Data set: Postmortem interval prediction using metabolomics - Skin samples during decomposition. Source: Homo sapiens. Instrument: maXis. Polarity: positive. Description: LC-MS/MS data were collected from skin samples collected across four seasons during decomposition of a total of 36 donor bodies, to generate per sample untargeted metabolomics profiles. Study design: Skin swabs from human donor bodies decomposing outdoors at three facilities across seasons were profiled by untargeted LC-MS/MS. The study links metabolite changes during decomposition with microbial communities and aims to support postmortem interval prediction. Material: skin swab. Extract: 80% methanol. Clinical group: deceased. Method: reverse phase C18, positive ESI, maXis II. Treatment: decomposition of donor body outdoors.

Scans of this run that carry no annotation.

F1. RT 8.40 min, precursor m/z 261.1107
      m/z   rel_int
 110.9530         2
 244.1532        10
 258.9488         4
 261.1116       100

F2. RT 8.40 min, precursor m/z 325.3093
      m/z   rel_int
  99.0826       100
 181.1294        40
 185.1247        47
 185.1486        72
 201.1643        85
 203.1603        56
 213.1691        41
 223.2143        53
 255.2253        39
 265.2450        35
 269.1345        59
 282.2624        81
 296.3234        32
 297.2676        64
 307.2978        84

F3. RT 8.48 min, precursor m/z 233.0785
      m/z   rel_int
 107.8517         2
 233.0781       100

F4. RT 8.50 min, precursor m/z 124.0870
      m/z   rel_int
 123.0868         3
 124.0425         2
 124.0882       100
 124.4918         2

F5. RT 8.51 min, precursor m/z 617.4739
      m/z   rel_int
 162.0962         5
 187.1012         5
 189.1511         4
 195.1113         6
 277.2314         6
 283.1552         4
 319.2218        29
 320.2299         8
 321.2308         8
 333.1819         6
 334.1751         5
 335.2078        20
 336.2570         5
 337.2354         7
 338.2380         5
 339.2642         7
 409.3553         6
 614.4426         9
 614.4897        11
 615.3172         5
 615.4595        83
 617.4695       100

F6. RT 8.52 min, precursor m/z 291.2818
      m/z   rel_int
 107.0694        19
 176.0917         6
 179.1463        16
 203.0800        14
 208.2399         6
 278.0776        18
 289.1259         5
 291.2834       100

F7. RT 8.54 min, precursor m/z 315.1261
      m/z   rel_int
  81.9642        23
  93.0718        29
  95.0890        19
 105.0321        20
 109.0689        19
 127.0985        22
 143.1874         7
 149.0259        13
 149.0605       100
 150.0576        32
 155.1043        21
 161.1275        15
 203.0661        14
 224.0697        14
 261.1669        16
 261.2052        12
 276.2714        12
 279.2115        11
 313.2991         8
 313.3299        29

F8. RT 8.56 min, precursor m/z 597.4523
      m/z   rel_int
 110.1054         6
 159.1208         5
 167.1372         5
 175.1034         6
 181.1046         5
 181.1445         7
 207.1285         5
 277.2122         5
 297.2423        11
 298.2441         7
 299.2554         6
 300.2607         6
 319.2287        19
 353.2852         6
 423.2949        13
 423.3646       100
 423.4222         5
 424.3702        35
 425.3678         8
 594.4716         8
 595.4412        17
 595.5224         6

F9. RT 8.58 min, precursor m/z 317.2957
      m/z   rel_int
 105.0358        78
 123.1176        31
 136.1147        39
 149.0551        42
 150.0681       100
 153.0570        34
 270.0034        13
 288.2274        31
 315.2131        28

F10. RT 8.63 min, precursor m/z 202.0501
      m/z   rel_int
 200.9883        18
 201.1852        16
 201.9895        16
 202.0077        18
 202.0482       100

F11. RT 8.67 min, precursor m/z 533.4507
      m/z   rel_int
  98.0715        36
 129.0646        36
 173.0969        32
 187.1500        45
 223.1266        33
 231.1792        35
 249.1869        58
 251.1834        40
 251.2088        46
 254.2475        49
 258.1724        40
 261.1492        35
 265.2177        32
 270.1563        37
 277.2235        59
 279.2303        34
 319.2046        36
 341.3146        35
 489.8109        39
 516.4599        32
 530.4957        33
 531.3998       100

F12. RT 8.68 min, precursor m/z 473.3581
      m/z   rel_int
 107.0843         7
 125.1344         8
 151.1437         7
 157.0945         8
 172.1328         7
 191.1808         8
 192.1045         6
 193.1232         5
 195.0100         5
 195.1348         5
 220.1595         6
 261.1713         5
 263.2408         5
 286.2391         6
 290.2002         6
 311.1206         6
 380.2674         6
 414.3306         7
 434.3157         6
 453.3910         7
 471.3075        90
 473.3568       100

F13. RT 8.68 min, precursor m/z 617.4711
      m/z   rel_int
 109.0456         4
 183.0865         3
 188.1256         3
 217.1489         3
 292.2578         3
 295.2340         3
 315.2228         4
 317.2035         3
 319.2247        13
 321.2430         5
 322.2401         3
 335.1786         4
 335.2217        10
 336.2123         4
 337.2362         3
 614.4023         4
 614.4471         9
 614.4717         8
 615.3253         3
 615.3759         4
 615.4357        14
 617.4700       100

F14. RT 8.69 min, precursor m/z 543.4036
      m/z   rel_int
 151.1032         5
 174.0740         4
 209.1200         5
 209.1917         4
 221.1403         5
 231.1213         4
 261.1894         5
 268.1241         4
 289.1465         4
 293.1903         7
 308.2233         7
 337.1047         5
 350.2181         4
 454.3649         4
 493.7817         4
 499.3911         4
 509.3808         6
 539.5042         4
 540.4333        15
 541.4080        16
 541.4415         7
 543.4002       100

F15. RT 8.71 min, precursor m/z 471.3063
      m/z   rel_int
 109.1049        98
 172.0765        82
 185.0839        69
 191.1812       100
 219.1742        61
 237.1429        89
 272.1500        61
 279.1487        71
 295.2560        48
 306.3093        61
 307.2540        73
 311.2452        65
 314.2764        87
 345.1856       100
 386.3279        74
 395.2790        44
 421.3122        66
 427.3416        71
 431.3938        53
 468.2483        52
 469.4139        53
 469.4535        60

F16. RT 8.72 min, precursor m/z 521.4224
      m/z   rel_int
  99.0811        24
 113.0916        26
 123.1171        22
 156.1371        34
 164.1608        21
 181.1545        49
 213.1779        23
 225.1978        24
 241.1804        48
 251.1997        34
 256.0803        22
 262.1567        27
 304.2000        22
 367.3525        30
 386.2780        25
 461.4047        53
 485.3986        30
 502.3174        23
 518.4032        28
 519.3120        31
 519.3995       100
 519.4840        28

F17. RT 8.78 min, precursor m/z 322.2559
      m/z   rel_int
 100.0180         5
 128.8818         7
 174.7873         2
 210.1340         8
 241.1438         7
 243.0981         7
 305.1927         5
 320.2750         6
 320.6563         3
 322.2565       100

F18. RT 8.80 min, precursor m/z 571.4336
      m/z   rel_int
 151.1107         5
 157.1142         5
 275.1738         8
 279.2359         6
 286.2402         7
 291.1935        35
 293.2038         6
 295.2236        10
 317.1377         6
 317.1675        10
 317.2007        12
 383.3221         8
 384.3522         8
 385.3270         6
 397.3437        20
 537.4059         6
 557.4484         6
 569.3176         5
 569.3940        10
 569.4365        18
 569.4948         5
 571.4299       100

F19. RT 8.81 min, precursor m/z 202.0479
      m/z   rel_int
 105.0722         9
 119.0617        11
 147.1190        11
 189.1746         4
 202.0500       100

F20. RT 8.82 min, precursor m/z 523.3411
      m/z   rel_int
 137.1308         4
 139.0774         4
 167.1091         3
 187.1492         5
 223.1657         6
 227.1934         3
 239.1699         7
 240.2332         7
 241.1622         5
 241.1880         5
 265.2572         4
 266.1817         4
 279.2314         5
 402.2990         3
 463.3696         3
 504.3121         3
 506.4259         3
 520.4097         8
 521.3507         4
 521.4054        12
 521.8298         4
 523.3389       100

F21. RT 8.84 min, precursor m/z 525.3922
      m/z   rel_int
  81.9792         1
  96.0806         1
 163.1446         1
 164.1369         1
 179.1368         1
 241.1833         2
 242.1520         1
 261.1762         1
 262.1678         1
 265.2476         1
 445.3598         1
 485.3935         1
 522.3305         1
 522.4182         1
 522.4766         3
 522.5852         1
 523.2219         1
 523.2574         2
 523.3387        17
 523.3878         2
 523.4330         2
 525.3898       100

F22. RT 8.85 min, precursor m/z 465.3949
      m/z   rel_int
  85.0656        35
  93.0706        35
 121.1019        45
 123.1129        58
 133.1009        52
 147.1192        36
 164.1168        36
 165.1245       100
 166.1337        42
 183.1414        64
 184.1777        38
 194.1529        34
 225.1871        45
 263.1992        52
 361.2193        40
 411.3424        34
 429.3646        63
 447.3218        35
 447.3896        44
 462.4032        33
 463.3584        46
 463.4032        61

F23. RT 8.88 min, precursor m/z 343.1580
      m/z   rel_int
  89.8848         8
 163.0640        75
 163.0780       100
 164.0779        24
 225.8237         5
 240.1153        21
 261.2140        10
 277.2369        24
 286.1525        19
 300.1631        30
 327.1762        18
 341.0586        21
 341.1707        37
 341.2393        33
 341.2671        14
 341.3625        31

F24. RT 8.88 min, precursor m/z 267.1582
      m/z   rel_int
 161.1252       100
 235.1253        39
 251.1432        69

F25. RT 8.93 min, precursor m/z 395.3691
      m/z   rel_int
 111.1242        22
 121.1014        22
 133.1006        54
 135.1230        24
 159.1146        26
 173.1285        21
 181.1461        20
 184.2158        22
 210.1809        24
 227.1806        18
 247.2512        29
 269.2087        18
 269.2535        20
 275.2711        24
 283.2695        23
 291.2119        19
 309.3066        36
 337.1819        19
 347.3477        17
 377.3303        41
 393.3120        17
 395.3679       100

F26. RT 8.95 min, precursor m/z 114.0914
      m/z   rel_int
 113.0582        12
 114.0771        19
 114.0942       100

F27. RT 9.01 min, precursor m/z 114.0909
      m/z   rel_int
 113.0702        11
 114.0237         9
 114.0911       100
 114.1651         9
 114.1994         7
 114.2804         9
 114.4093         4

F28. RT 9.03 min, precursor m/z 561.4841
      m/z   rel_int
 125.0691        12
 173.1358        17
 207.1708        12
 262.2452        26
 277.2070        20
 277.2217        24
 278.2304        16
 279.1986        17
 279.2221        20
 280.2412        14
 282.2694        15
 307.2131        13
 327.3086        12
 405.3825        15
 542.4628        16
 542.4931        21
 543.4860        22
 544.4525        16
 558.5165        12
 559.4367        28
 559.4901        20
 561.4849       100

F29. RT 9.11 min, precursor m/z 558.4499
      m/z   rel_int
  95.0720        50
 121.0596        50
 149.1413        47
 168.0710        63
 184.1779        50
 218.1719        50
 223.1688        49
 229.1988        54
 259.2106        50
 261.1404       100
 264.2599        98
 277.1989        55
 278.2169        72
 279.2372        90
 280.2268        66
 302.1895        58
 418.3210        50
 555.4730        84
 556.3403        53
 556.4429        54
 556.4802        50
 558.4540        58

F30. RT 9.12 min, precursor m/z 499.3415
      m/z   rel_int
 111.1190         5
 145.1013         6
 179.1261         7
 179.1848         7
 185.1512         8
 195.2130         6
 215.1404         9
 215.1534         8
 216.1471         9
 217.1146         5
 220.1792         7
 240.2303         6
 307.2413         7
 330.2588         5
 356.2285         6
 461.4039         5
 496.3602         8
 496.4181         6
 497.3170         9
 497.3572         9
 497.4381        15
 499.3370       100

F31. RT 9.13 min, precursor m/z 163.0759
      m/z   rel_int
 105.0352         7
 163.0763       100

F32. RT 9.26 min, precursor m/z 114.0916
      m/z   rel_int
  97.0623        22
 114.0906       100

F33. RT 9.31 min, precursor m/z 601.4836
      m/z   rel_int
  83.0856        10
 137.1002        11
 261.1053        14
 267.0722        10
 281.2568        15
 291.1341        11
 312.2610        13
 319.1917        31
 319.2181        34
 320.2495        13
 321.2338        20
 326.2740        17
 365.1220        15
 365.1422        18
 366.1271        13
 448.4235        16
 580.4793        11
 598.4634        18
 599.3936        23
 599.4209        41
 599.4668        74
 601.4794       100

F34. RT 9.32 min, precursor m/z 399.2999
      m/z   rel_int
 109.0955        53
 133.8638        31
 191.1567        93
 213.1030        69
 244.1914        76
 337.3747        59
 379.2918        78
 380.3561        45
 383.8126        31
 397.3263       100

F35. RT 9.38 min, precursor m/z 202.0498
      m/z   rel_int
 146.1088        10
 155.9757        10
 157.0712        12
 173.0647         4
 202.0531       100

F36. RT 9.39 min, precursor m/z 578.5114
      m/z   rel_int
  91.0543        12
 135.0806         8
 153.1301         8
 161.1250         8
 165.1254         5
 171.1048        12
 189.1145        29
 190.1216         9
 195.1323         7
 265.2522        17
 267.1519         6
 277.2205        16
 279.2342        30
 280.2180         6
 281.2508         9
 296.2589       100
 297.2065         6
 297.2444        15
 319.2216        13
 575.3767        11
 575.4661        37
 576.4661        33

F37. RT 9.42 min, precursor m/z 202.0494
      m/z   rel_int
 138.8794         4
 142.8256         7
 178.9607        11
 179.9391        12
 185.8591         4
 202.0510       100

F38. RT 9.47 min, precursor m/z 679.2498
      m/z   rel_int
 283.2614        15
 337.1042        58
 338.1042         7
 361.2341         6
 365.1357       100
 366.1443        16
 397.2911         4
 676.6069         7
 677.5427        30

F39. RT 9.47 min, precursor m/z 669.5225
      m/z   rel_int
  87.0493         3
 199.1149         3
 219.1169         4
 226.1325         3
 293.2264         4
 309.2666         4
 323.2567         3
 365.1376         5
 367.0758         3
 369.2855         3
 372.2260         3
 380.2536         3
 383.2162         3
 384.2473         3
 389.2211         3
 424.2221         3
 487.4182         3
 666.5470         5
 667.4210         3
 667.5163         8
 667.5658        12
 669.5215       100

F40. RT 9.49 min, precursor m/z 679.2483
      m/z   rel_int
 237.1622         4
 283.2686        10
 284.2739         6
 337.1054        59
 338.1116        10
 365.1382       100
 366.1395        19
 676.5969         6
 677.4877        10
 677.5290        27
 677.6042         6

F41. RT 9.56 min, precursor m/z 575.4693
      m/z   rel_int
 195.0993         3
 196.1472         3
 207.0852         3
 227.1979         7
 261.0557         4
 262.1447         3
 262.2429         3
 269.2385         4
 279.2380         3
 289.1837         3
 291.1925         5
 293.2139         4
 299.2266         3
 319.2192        13
 320.2153         6
 337.1035         7
 365.1221         4
 555.4446         3
 573.1978         4
 573.3909         4
 573.4695         4
 575.4663       100

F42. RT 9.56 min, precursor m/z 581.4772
      m/z   rel_int
 107.0705         4
 141.1152         4
 175.1488         6
 183.1435        11
 246.2373         4
 251.2563         8
 262.2251         6
 263.2383         4
 264.2405         6
 279.2321        16
 281.2486        24
 297.2447        14
 298.2508         6
 299.2568        19
 300.2518         5
 328.2729         4
 459.3947         4
 569.7557         4
 578.4484         4
 578.4922         8
 579.4917         4
 581.4758       100

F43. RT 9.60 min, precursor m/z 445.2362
      m/z   rel_int
  81.9263        35
 102.0715        55
 113.1277        38
 149.1332        19
 159.1202        43
 187.1391        31
 195.1389        60
 211.1038        33
 213.0354        40
 225.1011        37
 259.0366        29
 333.0995       100
 383.3591        40
 389.1494        64
 390.1821        46
 401.3589        39
 412.3820        20
 416.3579        19
 425.8799        14
 441.7319        15
 443.3434        93
 443.3781        39

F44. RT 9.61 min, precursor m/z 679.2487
      m/z   rel_int
 283.2585        16
 284.2672         8
 337.0487         8
 337.1037        76
 338.1084        11
 365.1369       100
 366.0739         5
 366.1391        30
 421.3553         4
 675.5134         4
 676.4894         5
 676.5457         5
 677.4521         7
 677.5012         7

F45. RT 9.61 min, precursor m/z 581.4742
      m/z   rel_int
 121.0980         5
 154.0769         4
 168.1350         4
 261.2244         8
 263.1985         5
 279.2319        10
 281.2433         5
 297.2390        17
 298.2510         6
 299.2455         6
 301.2149        13
 303.2410         4
 313.2580         6
 353.3248         4
 395.3248         4
 395.3569         5
 434.3715         4
 445.4235         4
 578.5446         6
 579.3791         4
 579.4246         8
 581.4739       100

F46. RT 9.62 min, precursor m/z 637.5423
      m/z   rel_int
  95.0389        54
 121.0975        52
 139.0871        76
 170.9997        55
 211.0604        44
 222.1194        49
 280.2421        47
 293.2950        46
 297.2487        80
 305.1441        42
 321.2839        44
 325.1955        81
 326.1876        42
 337.0813        73
 350.2283        43
 353.1915        53
 379.3164        52
 599.4894        57
 634.4755        58
 634.5134        54
 635.4858        93
 635.5281       100

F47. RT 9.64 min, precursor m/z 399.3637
      m/z   rel_int
  76.9058        20
 110.1037        20
 259.1765        58
 397.2604        73
 397.3545        97
 399.3696       100

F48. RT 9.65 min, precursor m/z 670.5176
      m/z   rel_int
 131.0872         7
 165.1218         8
 214.1514         8
 243.1822         9
 245.2058         7
 277.2148         7
 277.2402        10
 280.2548         7
 296.1954         7
 309.2081         8
 315.2857         8
 332.2397         7
 368.1359         8
 383.2267         9
 385.2321         8
 565.2821         8
 654.5565         8
 667.4520         8
 667.4856         7
 667.5378        18
 668.5155        11
 670.5267       100

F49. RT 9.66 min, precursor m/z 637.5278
      m/z   rel_int
 110.1062         4
 121.0790         5
 132.0985         4
 207.1786         5
 221.1374         5
 263.2383         6
 297.2430        13
 298.2470         6
 321.1771         5
 323.2996         5
 357.2090         5
 379.1469         4
 422.3551         4
 447.2736         5
 602.5687         4
 622.8785         4
 634.4391         6
 634.5172         5
 634.5753         5
 635.4799        12
 635.5217        18
 637.5326       100

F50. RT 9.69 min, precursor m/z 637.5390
      m/z   rel_int
 123.1174         6
 173.1334         5
 191.1823         4
 199.0210         5
 278.1175         6
 279.2361         6
 283.2715         5
 295.2206         7
 297.2279        12
 305.2490         6
 317.1813         5
 323.2507         6
 323.2974        16
 337.3397         6
 355.1897         5
 356.2721         5
 365.1356         5
 634.4903        15
 634.5807         5
 635.4524         9
 635.5278        19
 637.5378       100

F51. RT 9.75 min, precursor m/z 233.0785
      m/z   rel_int
 131.9411         5
 167.1145         5
 202.1617        11
 233.0795       100

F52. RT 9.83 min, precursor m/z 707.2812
      m/z   rel_int
 293.1744         4
 365.1360       100
 366.1394        15
 705.5947         6

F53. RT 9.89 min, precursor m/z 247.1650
      m/z   rel_int
 124.0496        31
 124.0876       100
 125.0912         7
 141.9424        11
 148.0929        12
 162.9042        11
 165.1172        17
 190.1008        22
 247.1611        58

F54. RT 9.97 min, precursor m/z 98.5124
      m/z   rel_int
  87.0065       100
  96.0132        88
  97.0100        88

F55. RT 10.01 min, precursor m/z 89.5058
      m/z   rel_int
  86.0095         7
  87.0045       100
